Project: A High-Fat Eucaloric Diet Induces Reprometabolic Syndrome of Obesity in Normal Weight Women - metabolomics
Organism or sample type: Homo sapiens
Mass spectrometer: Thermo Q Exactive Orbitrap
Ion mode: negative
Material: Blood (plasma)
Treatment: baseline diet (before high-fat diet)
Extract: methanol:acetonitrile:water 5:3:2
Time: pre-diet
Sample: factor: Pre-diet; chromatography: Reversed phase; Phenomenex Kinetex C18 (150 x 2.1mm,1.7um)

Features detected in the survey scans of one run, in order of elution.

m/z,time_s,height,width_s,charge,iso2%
152.915,2,7.4e3,5,-,-
172.964,3,1.1e4,5,-,-
218.950,3,9.2e3,25,-,-
115.002,4,1.2e4,5,-,-
115.002,6,1.3e4,8,-,-
157.005,6,1.1e4,26,-,-
131.035,6,1.0e4,8,-,-
129.066,6,8.5e3,5,-,-
140.939,7,7.4e3,3,-,-
332.884,8,9.9e3,6,-,-
172.965,10,1.3e4,8,-,-
161.011,10,8.3e3,8,-,-
117.066,10,7.3e3,10,-,-
76.968,11,1.9e5,12,-,-
124.003,11,1.2e4,8,-,-
169.086,11,9.5e3,23,-,-
125.071,11,8.4e3,2,-,-
234.932,11,8.3e3,24,-,-
130.928,11,8.3e3,23,-,-
150.961,11,7.6e3,3,-,-
244.907,11,8.2e3,13,-,-
187.062,11,7.9e3,11,-,-
230.916,11,7.6e3,8,-,-
133.013,11,7.5e3,5,-,-
159.102,12,8.3e3,10,-,-
235.953,12,7.7e3,18,-,-
164.956,12,7.2e3,6,-,-
131.035,12,1.2e4,4,-,-
168.972,12,9.8e3,21,-,-
155.009,12,7.6e3,8,-,-
116.893,13,1.2e4,12,-,-
113.925,13,8.9e3,10,-,-
131.016,13,8.7e3,17,-,-
172.993,13,7.5e3,5,-,-
168.077,13,7.2e3,3,-,-
172.964,14,1.0e4,4,-,-
147.040,14,9.0e3,19,-,-
125.928,14,8.2e3,6,-,-
184.036,14,7.3e3,13,-,-
332.884,14,7.4e3,16,-,-
